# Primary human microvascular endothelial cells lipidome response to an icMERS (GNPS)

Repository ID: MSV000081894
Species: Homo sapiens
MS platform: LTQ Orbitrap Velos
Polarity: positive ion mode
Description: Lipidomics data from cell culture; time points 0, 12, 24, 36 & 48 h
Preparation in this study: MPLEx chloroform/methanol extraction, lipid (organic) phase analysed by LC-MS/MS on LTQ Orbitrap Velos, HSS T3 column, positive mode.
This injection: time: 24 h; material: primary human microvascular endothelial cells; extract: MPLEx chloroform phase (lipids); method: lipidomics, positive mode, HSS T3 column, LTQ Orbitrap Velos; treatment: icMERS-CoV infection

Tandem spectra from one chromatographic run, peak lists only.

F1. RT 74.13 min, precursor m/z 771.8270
<mass_to_charge>281.2744 309.2538 365.3601 393.4201 407.3642 421.4462 435.5324 449.4575 463.5275 477.4411 491.5109 505.5628 519.5355 533.5504 547.5823 561.6768 575.6006 589.6851 603.5964 617.6303 631.7733 645.6607 659.7976 673.6500 687.7890 701.7946 715.7594 753.8237</mass_to_charge>
<rel>4 5 5 7 6 7 7 8 6 9 5 8 9 7 10 7 8 10 9 6 11 8 8 9 11 9 10 100</rel>

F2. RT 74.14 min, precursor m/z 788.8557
<mass_to_charge>184.0619 284.2750 338.3931 340.3534 520.5787 603.5173 647.8035 690.7086 728.8192 752.9003 753.8857 770.8300 771.8668</mass_to_charge>
<rel>13 6 3 3 3 4 2 2 2 7 13 43 100</rel>

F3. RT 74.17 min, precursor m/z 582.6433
<mass_to_charge>268.3019 296.3306 297.3322 298.3371 324.3598 325.3641 338.3767 339.3803 340.3836 353.3957 409.4561 410.4611 412.4791 427.4656 451.5050 452.5094 454.5173 470.5139 493.5524 494.5559 563.6299 564.6343 582.6434</mass_to_charge>
<rel>1 2 2 1 1 2 11 29 19 1 2 3 1 1 2 3 1 1 1 6 1 3 100</rel>

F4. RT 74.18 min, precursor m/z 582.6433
<mass_to_charge>300.3633 301.3556 302.3239 329.3683 339.3983 340.4121 410.4763 452.5218 493.5541 494.5515 563.6492 564.6422</mass_to_charge>
<rel>49 100 48 5 16 11 3 4 2 7 5 4</rel>

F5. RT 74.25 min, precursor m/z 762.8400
<mass_to_charge>124.9993 184.0728 185.0761 186.0782 258.2781 272.2934 282.3151 296.3301 300.3254 328.3557 338.3771 352.3604 354.3708 356.3876 506.5675 534.5961 590.6155 592.6343 608.6298 716.7986 744.8303 762.8383</mass_to_charge>
<rel>4 100 11 3 3 3 5 5 16 5 8 4 3 14 10 5 6 2 5 2 7 68</rel>

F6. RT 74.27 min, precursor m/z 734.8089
<mass_to_charge>184.0727 338.3763 352.3560 356.3871 562.5913 580.5999 590.6234 646.6819 664.6935 734.8042</mass_to_charge>
<rel>100 8 11 7 9 9 2 10 14 38</rel>

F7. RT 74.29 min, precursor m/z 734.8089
<mass_to_charge>184.0622 352.4186 580.6235 608.8488 610.7640 646.7809 664.8873 665.9669 717.1864 717.8845</mass_to_charge>
<rel>12 3 15 3 3 14 11 2 19 100</rel>

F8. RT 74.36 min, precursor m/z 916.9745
<mass_to_charge>842.9624 863.9390 881.9407 899.0367 899.9565</mass_to_charge>
<rel>4 14 100 11 27</rel>

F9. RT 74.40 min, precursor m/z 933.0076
<mass_to_charge>549.5087 577.7276 603.5992 604.6500 605.6290 607.7077 631.6033 632.7172 633.6650 659.6589 661.7327 687.8392 856.1196 857.1224 858.1009 872.1938 880.1106 898.0303 914.5457 915.2865 916.0853</mass_to_charge>
<rel>2 9 3 3 18 2 12 3 19 10 6 4 2 2 6 2 25 72 4 42 100</rel>

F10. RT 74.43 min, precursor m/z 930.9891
<mass_to_charge>241.2971 255.3032 269.1191 283.2679 297.3355 325.3018 339.4102 353.3434 367.3654 395.3446 409.4272 423.3580 451.4625 479.4765 577.5532 603.6031 605.6525 606.7668 629.6724 631.7030 633.7521 646.7159 878.1541 894.9369 896.0244 896.9922 912.9966 914.0150</mass_to_charge>
<rel>3 5 4 3 4 7 4 5 5 3 4 4 3 3 3 18 6 3 7 25 5 3 9 5 45 4 47 100</rel>

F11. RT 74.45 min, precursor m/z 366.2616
<mass_to_charge>92.9965 113.9448 197.0585 243.8445 321.2983 322.3030 366.2641</mass_to_charge>
<rel>26 23 100 29 43 31 83</rel>

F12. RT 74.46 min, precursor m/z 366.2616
<mass_to_charge>125.1092 135.1063 145.1490 178.0578 198.0461 207.2534 226.1503 241.2676 249.3008 255.2956 263.2500 267.1873 269.1766 292.0905 293.3054 306.3257 307.1468 309.0627 311.2664 315.2478 320.3671 321.3634 324.6658 332.3434 339.3048 340.1749 348.4103 349.3340</mass_to_charge>
<rel>3 3 7 8 5 4 4 8 4 9 3 10 4 6 7 10 3 100 36 4 4 18 5 3 19 19 61 45</rel>

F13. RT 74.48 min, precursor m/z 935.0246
<mass_to_charge>633.7145 661.7208 879.9429 882.1431 899.2932 900.1362 917.0961 918.0876</mass_to_charge>
<rel>3 3 3 2 10 11 100 8</rel>

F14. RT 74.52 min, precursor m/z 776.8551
<mass_to_charge>97.1007 111.1167 125.1318 184.0728 216.2316 244.2635 254.2827 268.2988 272.2941 282.3150 296.3302 300.3252 328.3585 338.3775 354.3716 356.3876 730.8148 758.8473 776.8560</mass_to_charge>
<rel>1 1 1 2 1 1 1 3 12 3 6 25 1 1 1 5 1 3 100</rel>

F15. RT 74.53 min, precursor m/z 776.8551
<mass_to_charge>272.2823 300.3239 356.3973 580.6720 758.8806 759.8375</mass_to_charge>
<rel>8 19 8 2 26 100</rel>

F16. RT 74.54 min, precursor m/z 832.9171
<mass_to_charge>184.0526 342.4002 520.7358 576.7255 798.0892 814.9283 815.9191</mass_to_charge>
<rel>8 4 3 4 4 30 100</rel>

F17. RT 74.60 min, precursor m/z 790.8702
<mass_to_charge>300.2932 328.4084 356.4397 552.7208 592.6675 605.5469 744.9262 755.8583 772.7876 773.8409</mass_to_charge>
<rel>3 3 2 4 18 29 3 3 23 100</rel>

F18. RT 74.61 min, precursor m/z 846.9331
<mass_to_charge>534.5969 535.5997 562.6281 576.6445 590.6589 591.6629 592.6656 594.6543 828.9265 829.9290 830.9324 846.9351</mass_to_charge>
<rel>5 2 1 1 9 4 1 1 4 3 1 100</rel>

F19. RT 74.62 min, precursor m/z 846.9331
<mass_to_charge>534.7715 562.7523 590.8580 594.7466 829.0633 830.0572</mass_to_charge>
<rel>24 4 57 3 100 17</rel>

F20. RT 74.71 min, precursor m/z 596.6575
<mass_to_charge>358.3961 359.0114</mass_to_charge>
<rel>100 3</rel>

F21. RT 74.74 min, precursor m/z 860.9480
<mass_to_charge>197.1783 300.2625 370.3765 841.7971 843.1581 844.0300</mass_to_charge>
<rel>3 2 5 3 26 100</rel>

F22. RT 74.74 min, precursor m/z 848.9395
<mass_to_charge>534.5970 535.5997 536.6035 590.6591 591.6627 592.6662 595.6570 829.9293 830.9339 846.9371 848.9407</mass_to_charge>
<rel>3 7 2 5 13 4 1 9 4 1 100</rel>

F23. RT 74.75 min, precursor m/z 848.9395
<mass_to_charge>534.7904 535.7929 590.7440 591.8599 830.0954</mass_to_charge>
<rel>8 12 12 28 100</rel>

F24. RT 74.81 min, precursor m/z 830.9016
<mass_to_charge>184.0742 812.9312 814.0544</mass_to_charge>
<rel>24 63 100</rel>

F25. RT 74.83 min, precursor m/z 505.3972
<mass_to_charge>113.1347 123.1361 137.1736 141.1509 199.1596 217.2608 226.9229 277.3483 283.1373 284.1838 307.3628 312.2907 337.4172 375.1474 385.4223 389.3877 393.3529 395.0816 404.2702 417.4788 421.3998 429.2854 445.4947 447.3410 469.5552 470.3470 487.5010 488.1969</mass_to_charge>
<rel>6 14 13 4 4 5 13 7 6 12 7 4 6 5 8 6 5 6 5 6 9 7 8 12 8 4 100 17</rel>

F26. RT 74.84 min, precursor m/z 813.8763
<mass_to_charge>184.1632 337.4189 351.3758 421.4990 435.5015 463.5594 516.6716 519.6691 533.7153 547.6267 561.6348 575.6355 589.6424 603.6608 617.7783 631.7099 645.7467 659.7822 673.9025 687.8558 701.7788 715.8781 729.8576 743.8446 758.0008 795.3005 795.9647 797.0042</mass_to_charge>
<rel>10 8 6 6 5 5 5 6 6 8 8 8 7 7 7 9 7 7 8 8 7 11 9 11 9 9 100 7</rel>

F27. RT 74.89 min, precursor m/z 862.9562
<mass_to_charge>356.4055 371.3990 372.3689 563.6204 591.6031 844.2838 845.2739 846.0337</mass_to_charge>
<rel>7 3 2 3 3 14 33 100</rel>

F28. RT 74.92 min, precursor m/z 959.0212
<mass_to_charge>885.0596 906.0097 922.9973 924.0377 941.1505 942.0541</mass_to_charge>
<rel>3 13 3 100 9 28</rel>

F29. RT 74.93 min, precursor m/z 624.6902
<mass_to_charge>108.1181 282.3163 283.3168 300.3251 301.3282 302.3317 311.3492 324.3589 325.3651 329.3586 330.3630 338.3768 339.3804 340.3835 353.3964 357.3926 366.4174 409.4560 410.4617 451.5077 452.5065 493.5485 494.5559 511.6188 535.5964 536.6020 605.6687</mass_to_charge>
<rel>2 3 3 22 43 17 2 2 6 6 4 49 100 59 3 2 2 3 4 4 7 5 12 2 3 15 4</rel>

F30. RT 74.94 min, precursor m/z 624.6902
<mass_to_charge>301.3650 302.3414 329.3805 338.3917 339.4088 340.4198 535.6609 536.6599</mass_to_charge>
<rel>100 43 3 7 15 7 2 4</rel>

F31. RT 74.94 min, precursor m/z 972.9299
<mass_to_charge>90.1146 191.1259 239.0838 287.1965 318.1331 382.6758 526.1475 581.9637 664.7372 665.6068 879.1141 913.4595</mass_to_charge>
<rel>38 45 52 43 40 52 41 51 100 56 52 65</rel>

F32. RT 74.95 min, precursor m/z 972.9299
<mass_to_charge>409.3721 607.6705 625.6865 627.7203 649.0654 650.6994 651.7633 660.9461 664.8549 673.6960 704.7610 747.9719 859.9977 880.1191 885.0755 899.4705 913.1743 915.0078 917.1699 920.1927 927.2271 929.2377 937.4562 938.1585 939.1661 954.1641 955.1306 956.0704</mass_to_charge>
<rel>5 5 4 4 4 5 7 4 44 8 5 4 5 4 6 6 7 10 7 13 10 4 19 50 10 5 100 66</rel>

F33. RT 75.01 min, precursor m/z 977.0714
<mass_to_charge>577.5977 655.7367 677.8256 703.8898 705.8553 921.0300 922.0316 928.1837 941.2022 942.1733 957.9322 959.1803 960.0972</mass_to_charge>
<rel>2 3 5 3 3 2 12 8 10 9 2 100 16</rel>

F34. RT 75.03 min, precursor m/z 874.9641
<mass_to_charge>342.3995 575.6173 577.5425 590.7560 601.5605 603.7083 689.8904 839.0698 840.0395 855.9731 857.1554 858.0180</mass_to_charge>
<rel>4 14 7 2 12 9 3 2 8 4 31 100</rel>

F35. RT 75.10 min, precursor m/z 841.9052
<mass_to_charge>337.3946 379.4648 449.5151 463.6631 491.5504 519.6198 533.6038 547.6079 561.5953 575.6678 589.6751 603.7260 617.7642 631.8623 645.7911 655.7656 656.6523 659.8912 673.8237 687.9271 701.8782 715.8169 729.8713 743.9045 757.9284 771.9406 785.9919 823.9997</mass_to_charge>
<rel>5 4 5 6 5 9 7 9 8 7 13 10 7 14 9 4 6 7 7 15 6 10 10 4 9 9 9 100</rel>

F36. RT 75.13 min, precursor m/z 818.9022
<mass_to_charge>300.3433 356.4189 580.7239 633.6373 773.0019 801.0193 801.9384</mass_to_charge>
<rel>3 8 2 2 3 18 100</rel>

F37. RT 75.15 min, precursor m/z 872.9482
<mass_to_charge>573.6984 575.5936 578.7671 599.6428 601.6440 604.6631 687.7173 775.0917 789.0050 816.9994 837.0707 838.0118 855.0110 855.9810</mass_to_charge>
<rel>3 3 3 3 2 2 5 12 3 2 4 11 44 100</rel>

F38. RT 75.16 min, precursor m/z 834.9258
<mass_to_charge>116.0543 146.8840 155.1200 184.0726 185.0773 186.0779 300.3245 338.3790 356.3880 464.5659 475.2906 511.4670 517.0352 535.0571 559.7523 561.5157 576.6555 582.3674 628.9139 647.4991 655.7212 773.9543 816.9181</mass_to_charge>
<rel>3 3 3 100 14 6 5 6 12 3 4 4 3 4 3 3 4 3 4 3 4 3 5</rel>

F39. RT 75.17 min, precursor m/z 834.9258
<mass_to_charge>184.1085 185.0881 310.2115 330.3597 356.4363 474.5473 478.6777 535.5724 537.9376 554.6240 563.6140 575.6227 576.6922 589.7623 606.6674 638.8374 646.8628 662.8214 680.8311 722.7103 739.8694 745.1468 761.0725 774.9849 780.4455 799.9603 817.0261 817.9636</mass_to_charge>
<rel>19 5 6 10 36 12 6 25 8 5 28 6 11 6 6 13 5 8 15 5 5 8 7 14 5 9 71 100</rel>

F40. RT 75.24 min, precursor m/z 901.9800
<mass_to_charge>575.5987 577.5927 601.5424 603.5753 605.7422 631.7018 868.0787 884.3813 885.8361</mass_to_charge>
<rel>3 2 3 36 3 2 3 5 100</rel>

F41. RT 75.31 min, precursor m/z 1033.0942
<mass_to_charge>619.6993 648.1860 717.8690 719.9385 730.8301 731.7750 732.6027 733.8151 738.8868 761.8264 773.9385 908.0513 926.0816 927.9478 945.1480 950.1136 962.2303 964.0889 968.1132 970.3925 980.0967 984.0849 997.1248 998.2400 999.2204 1000.0716 1015.1978 1016.1340</mass_to_charge>
<rel>12 9 10 14 15 50 13 25 10 14 10 21 30 16 20 21 16 11 52 13 56 20 11 44 12 22 100 51</rel>

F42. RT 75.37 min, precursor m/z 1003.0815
<mass_to_charge>555.4595 603.8009 634.8365 648.9080 655.6985 665.9511 678.0914 687.8641 703.8751 715.9073 746.9609 844.7141 891.1086 910.2494 921.2581 929.3326 947.1191 948.1730 950.1424 961.2144 966.1715 968.1517 969.0921 985.1138 986.2163 986.9422</mass_to_charge>
<rel>2 4 3 2 2 2 4 3 3 3 2 2 3 3 3 7 5 4 12 4 2 100 4 44 79 3</rel>

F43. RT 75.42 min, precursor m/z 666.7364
<mass_to_charge>339.3813 352.3933 353.3966 354.3995 356.3881 357.3912 647.7247 648.7294 666.7382</mass_to_charge>
<rel>1 18 25 5 2 3 16 8 100</rel>

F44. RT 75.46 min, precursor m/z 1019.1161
<mass_to_charge>551.5312 579.6509 605.5750 607.6667 633.6675 635.6733 661.6687 663.7614 689.7201 691.7144 717.7121 719.7881 731.7938 745.7605 747.8350 759.8124 773.7951 964.0764 966.0919 970.1381 983.0444 984.1743 999.8658 1001.0823 1002.1000</mass_to_charge>
<rel>2 3 41 6 18 4 5 7 12 14 50 29 2 26 2 2 3 4 3 2 10 10 2 100 14</rel>

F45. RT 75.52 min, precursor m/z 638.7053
<mass_to_charge>357.4108 358.3857 619.8836 620.8266</mass_to_charge>
<rel>100 61 3 4</rel>

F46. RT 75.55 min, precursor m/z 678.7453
<mass_to_charge>272.3080 282.3047 300.3429 338.4063 340.3906 356.4273 436.4998 520.7046 548.6697 590.7516 622.8086 660.7719 661.6450</mass_to_charge>
<rel>100 3 39 8 7 11 2 2 3 4 2 4 5</rel>

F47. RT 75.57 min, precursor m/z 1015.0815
<mass_to_charge>367.4077 535.5675 603.5787 605.7096 620.5638 631.7263 659.5668 687.6766 713.7286 715.7925 769.9556 830.0147 839.2340 868.2958 886.1574 925.3123 941.1661 951.1312 955.1500 957.0986 959.0676 962.2450 971.0236 979.1904 980.1297 996.1998 997.2194 998.1305</mass_to_charge>
<rel>8 6 8 5 5 10 15 35 8 27 6 5 7 7 6 5 12 7 11 6 8 13 12 16 75 6 100 75</rel>

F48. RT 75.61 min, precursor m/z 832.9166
<mass_to_charge>124.9994 184.0729 254.2845 268.2996 272.2942 282.3146 296.3305 300.3252 310.3460 324.3630 328.3566 338.3741 352.3938 356.3881 814.9067 832.9183</mass_to_charge>
<rel>1 36 1 1 8 2 5 20 1 1 7 1 1 9 5 100</rel>

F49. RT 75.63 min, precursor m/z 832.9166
<mass_to_charge>184.0777 300.3120 328.3765 636.8073 787.0159 815.0208 815.9705</mass_to_charge>
<rel>23 39 18 5 6 77 100</rel>

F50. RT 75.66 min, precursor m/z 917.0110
<mass_to_charge>211.1812 342.3734 370.3790 603.7309 605.8837 617.7090 881.4191 882.1047 898.4720 899.5399 900.1492</mass_to_charge>
<rel>3 5 3 4 2 5 4 9 12 73 100</rel>

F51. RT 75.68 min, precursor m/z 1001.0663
<mass_to_charge>538.6574 927.2292 948.2092 965.2823 966.1957 983.1025 984.1622</mass_to_charge>
<rel>4 9 15 8 100 18 36</rel>
